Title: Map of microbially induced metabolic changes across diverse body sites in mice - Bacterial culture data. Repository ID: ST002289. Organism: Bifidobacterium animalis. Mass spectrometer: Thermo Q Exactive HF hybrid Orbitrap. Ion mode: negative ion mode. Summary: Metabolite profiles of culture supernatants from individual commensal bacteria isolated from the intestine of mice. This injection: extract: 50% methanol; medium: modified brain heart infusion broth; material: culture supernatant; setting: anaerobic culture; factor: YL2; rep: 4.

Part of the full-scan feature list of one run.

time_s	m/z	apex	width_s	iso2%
221	272.103	2.7e4	11	-
221	284.087	2.2e4	8	-
221	422.116	1.4e4	6	-
221	196.072	1.2e4	10	-
221	241.079	1.2e4	8	-
221	94.004	8.3e4	14	-
221	379.134	5.9e4	7	-
221	244.970	5.9e4	23	-
221	267.058	5.2e4	8	-
221	206.048	3.1e4	27	-
221	236.041	2.4e4	12	-
221	221.053	2.3e4	7	-
221	318.108	2.2e4	10	-
221	155.082	2.1e4	7	-
221	200.069	1.8e4	7	-
221	343.022	1.1e4	7	-
221	289.103	1.1e4	10	-
221	235.048	1.0e4	7	-
222	250.950	3.9e4	12	-
222	298.996	1.8e4	7	-
222	257.030	1.4e4	9	-
222	138.055	1.4e4	7	-
222	196.810	1.3e4	41	-
222	219.012	1.1e4	10	-
223	231.043	1.2e4	9	-
223	296.955	1.2e4	12	-
223	155.034	5.5e4	6	-
223	152.022	2.2e4	10	-
223	173.007	1.3e4	11	-
224	306.093	4.5e4	26	-
224	321.108	1.3e4	6	-
224	237.095	1.2e4	7	-
224	398.101	1.1e4	7	-
225	263.038	1.6e4	12	-
225	227.959	1.3e4	8	-
225	162.022	9.1e4	5	-
225	116.035	7.4e4	10	-
225	222.810	4.3e4	7	-
225	174.022	1.8e4	25	-
225	89.019	1.2e4	16	-
225	89.031	1.0e4	12	-
226	367.149	1.2e4	8	-
226	255.821	1.0e4	13	-
227	89.040	6.4e4	6	-
227	224.936	1.1e4	37	-
227	227.139	1.1e4	15	-
227	267.856	2.7e4	13	-
228	269.853	1.6e4	12	-
228	285.054	1.5e4	6	-
229	215.103	4.4e4	8	-
229	231.076	3.1e4	6	-
230	249.807	2.5e4	9	-
230	266.826	2.2e4	4	-
230	247.108	1.7e4	6	-
230	100.952	1.1e4	8	-
230	129.016	7.8e4	48	-
230	93.009	6.8e4	12	-
230	149.027	2.0e4	54	-
230	151.947	1.2e4	16	-
231	93.045	1.0e5	10	-
232	309.173	1.2e4	5	-
232	159.077	8.4e4	6	-
232	138.038	3.3e4	10	-
232	230.066	2.6e4	6	-
232	160.841	2.2e4	30	-
232	227.959	1.5e4	15	-
232	70.029	1.2e4	7	-
234	299.032	1.8e4	6	-
234	193.071	1.6e4	8	-
234	222.810	6.6e4	10	-
234	256.093	5.3e4	7	-
234	312.191	4.8e4	15	-
234	283.102	3.7e4	10	-
234	325.118	2.6e4	6	-
234	300.119	2.3e4	6	-
234	162.838	2.2e4	41	-
234	216.821	1.5e4	17	-
234	229.118	1.2e4	10	-
235	290.862	3.5e4	12	-
235	293.178	3.1e4	3	-
235	156.066	2.8e4	7	-
235	229.047	2.7e4	9	-
235	176.874	2.1e4	19	-
235	239.827	2.1e4	6	-
235	196.097	2.0e4	7	-
235	179.879	1.7e4	13	-
235	208.850	1.3e4	3	-
235	325.103	1.3e4	5	-
235	246.064	1.3e4	8	-
235	297.934	1.0e4	15	-
236	155.906	4.6e4	15	-
236	183.847	3.6e4	8	-
236	313.868	2.1e4	4	-
236	121.913	1.8e4	11	-
236	236.894	1.8e4	9	-
236	214.934	1.8e4	13	-
236	97.968	1.7e4	6	-
236	158.900	1.0e5	15	-
236	61.988	8.1e4	28	-
236	206.854	6.4e4	3	-
